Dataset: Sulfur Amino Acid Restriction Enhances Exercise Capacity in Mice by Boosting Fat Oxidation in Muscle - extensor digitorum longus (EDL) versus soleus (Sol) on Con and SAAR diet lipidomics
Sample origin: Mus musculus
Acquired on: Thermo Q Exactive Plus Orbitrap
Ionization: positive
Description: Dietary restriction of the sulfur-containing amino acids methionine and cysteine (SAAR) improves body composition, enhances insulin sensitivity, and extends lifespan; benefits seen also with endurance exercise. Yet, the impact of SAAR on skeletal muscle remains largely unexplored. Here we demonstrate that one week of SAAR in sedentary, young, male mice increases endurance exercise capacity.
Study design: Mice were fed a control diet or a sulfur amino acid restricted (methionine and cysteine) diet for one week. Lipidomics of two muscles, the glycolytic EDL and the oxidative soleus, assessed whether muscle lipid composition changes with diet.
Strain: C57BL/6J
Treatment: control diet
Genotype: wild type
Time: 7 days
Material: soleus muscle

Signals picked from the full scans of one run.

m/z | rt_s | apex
754.618 | 904 | 3.6e5
630.508 | 905 | 8.6e5
960.748 | 905 | 8.1e5
790.536 | 905 | 8.0e5
774.316 | 907 | 3.2e6
784.583 | 907 | 1.3e6
647.458 | 907 | 1.0e6
479.409 | 907 | 5.8e5
822.599 | 907 | 5.6e5
791.344 | 907 | 5.2e5
789.726 | 907 | 3.2e5
732.590 | 907 | 3.2e5
632.524 | 908 | 1.0e6
870.596 | 908 | 8.8e5
429.372 | 908 | 7.1e5
510.393 | 908 | 3.7e5
894.667 | 908 | 3.0e5
858.596 | 909 | 2.9e6
704.558 | 909 | 1.8e6
764.559 | 909 | 1.2e6
724.524 | 909 | 5.2e5
734.606 | 909 | 3.5e5
636.555 | 909 | 3.2e5
547.345 | 911 | 2.1e6
770.604 | 911 | 1.7e6
580.493 | 911 | 8.0e5
650.571 | 911 | 6.7e5
662.571 | 911 | 3.8e5
842.603 | 911 | 3.5e5
585.448 | 911 | 3.5e5
754.563 | 912 | 1.0e6
659.477 | 912 | 1.0e6
789.319 | 912 | 5.1e5
884.612 | 913 | 7.3e5
761.652 | 915 | 1.7e6
445.366 | 915 | 9.0e5
787.907 | 915 | 5.4e5
772.621 | 916 | 3.2e6
754.574 | 916 | 1.6e6
833.650 | 916 | 8.3e5
846.667 | 916 | 6.9e5
826.571 | 916 | 4.7e5
789.331 | 916 | 4.6e5
787.919 | 916 | 3.9e5
656.524 | 918 | 1.2e6
756.634 | 918 | 9.2e5
805.677 | 918 | 7.8e5
692.690 | 918 | 6.7e5
828.549 | 918 | 6.4e5
536.467 | 918 | 3.9e5
495.403 | 918 | 3.3e5
617.430 | 919 | 3.3e5
846.635 | 919 | 3.3e5
850.630 | 920 | 2.8e6
779.567 | 920 | 2.2e6
766.610 | 920 | 3.7e5
653.549 | 920 | 3.3e5
600.461 | 920 | 3.0e5
782.568 | 922 | 3.0e6
798.539 | 922 | 2.5e6
758.569 | 922 | 1.6e6
860.612 | 922 | 1.2e6
816.550 | 922 | 1.2e6
405.372 | 922 | 1.1e6
603.606 | 922 | 6.2e5
591.497 | 922 | 4.8e5
559.425 | 922 | 3.5e5
385.273 | 922 | 3.3e5
279.158 | 922 | 3.1e5
622.649 | 923 | 2.5e6
936.749 | 923 | 2.3e6
647.421 | 923 | 1.9e6
605.622 | 923 | 1.1e6
742.610 | 923 | 7.5e5
447.382 | 923 | 5.6e5
573.487 | 923 | 5.5e5
646.576 | 923 | 4.1e5
311.257 | 923 | 3.7e5
734.526 | 923 | 3.5e5
703.653 | 923 | 3.2e5
688.339 | 923 | 3.0e5
822.636 | 925 | 3.0e6
730.540 | 925 | 1.8e6
621.628 | 925 | 5.7e5
824.659 | 925 | 5.5e5
963.905 | 925 | 5.2e5
613.479 | 925 | 5.0e5
525.466 | 925 | 3.9e5
634.576 | 925 | 3.0e5
826.631 | 926 | 1.6e6
729.649 | 926 | 5.3e5
594.618 | 926 | 3.3e5
776.614 | 927 | 2.2e6
802.574 | 927 | 1.6e6
458.362 | 927 | 1.3e6
717.613 | 927 | 6.6e5
569.396 | 927 | 4.6e5
658.292 | 927 | 4.1e5
531.407 | 929 | 2.4e6
657.592 | 929 | 1.9e6
706.539 | 929 | 1.3e6
478.316 | 929 | 7.6e5
563.227 | 929 | 5.0e5
535.883 | 929 | 4.9e5
529.461 | 929 | 4.6e5
258.279 | 929 | 3.3e5
510.524 | 929 | 3.1e5
446.398 | 929 | 3.1e5
679.448 | 929 | 3.1e5
558.509 | 930 | 2.9e6
665.654 | 930 | 2.8e6
565.436 | 930 | 2.4e6
588.532 | 930 | 1.1e6
683.607 | 930 | 1.1e6
884.612 | 930 | 7.7e5
738.585 | 930 | 7.7e5
730.575 | 930 | 6.2e5
264.268 | 930 | 6.0e5
714.556 | 930 | 5.8e5
920.754 | 930 | 5.3e5
653.655 | 930 | 4.7e5
699.602 | 930 | 4.3e5
829.678 | 930 | 4.1e5
486.394 | 930 | 3.5e5
595.941 | 930 | 3.5e5
413.265 | 930 | 3.0e5
746.604 | 932 | 2.2e6
479.482 | 932 | 1.1e6
716.558 | 932 | 1.0e6
713.654 | 932 | 8.2e5
702.648 | 932 | 6.4e5
804.624 | 932 | 6.3e5
874.309 | 932 | 4.7e5
942.738 | 932 | 4.1e5
285.242 | 932 | 3.9e5
818.733 | 932 | 3.3e5
708.576 | 932 | 3.2e5
537.878 | 933 | 2.2e6
772.728 | 933 | 2.2e6
658.624 | 933 | 1.9e6
597.936 | 933 | 1.8e6
641.597 | 933 | 1.7e6
800.722 | 933 | 1.6e6
759.671 | 933 | 1.5e6
802.739 | 933 | 1.3e6
358.200 | 933 | 1.2e6
774.708 | 933 | 1.2e6
746.676 | 933 | 1.1e6
392.286 | 933 | 1.1e6
786.744 | 933 | 8.1e5
758.712 | 933 | 7.7e5
641.302 | 933 | 7.4e5
418.258 | 933 | 7.4e5
532.410 | 933 | 7.4e5
784.728 | 933 | 6.8e5
798.636 | 933 | 6.3e5
596.524 | 933 | 5.9e5
743.677 | 933 | 5.9e5
768.755 | 933 | 5.9e5
432.346 | 933 | 5.7e5
730.681 | 933 | 5.3e5
496.508 | 933 | 5.1e5
463.377 | 933 | 4.7e5
797.687 | 933 | 4.5e5
783.671 | 933 | 4.4e5
493.497 | 933 | 4.0e5
697.364 | 933 | 3.9e5
478.388 | 933 | 3.9e5
687.495 | 933 | 3.6e5
744.697 | 933 | 3.3e5
666.599 | 933 | 3.3e5
490.388 | 933 | 3.3e5
734.614 | 933 | 3.2e5
964.908 | 933 | 3.2e5
537.915 | 933 | 3.1e5
800.555 | 934 | 1.7e6
658.540 | 934 | 1.3e6
523.472 | 934 | 1.2e6
501.322 | 934 | 1.1e6
617.513 | 934 | 9.8e5
337.273 | 934 | 9.1e5
818.566 | 934 | 8.4e5
728.702 | 934 | 7.7e5
946.770 | 934 | 7.3e5
684.611 | 934 | 6.0e5
376.211 | 934 | 5.8e5
384.325 | 934 | 5.2e5
668.615 | 934 | 5.2e5
967.720 | 934 | 4.9e5
436.268 | 934 | 4.0e5
718.644 | 934 | 3.2e5
742.718 | 934 | 3.1e5
808.665 | 936 | 1.6e6
639.495 | 936 | 1.5e6
732.554 | 936 | 9.4e5
938.764 | 936 | 8.3e5
667.612 | 936 | 6.8e5
888.646 | 936 | 5.6e5
865.650 | 937 | 2.3e6
532.439 | 937 | 9.2e5
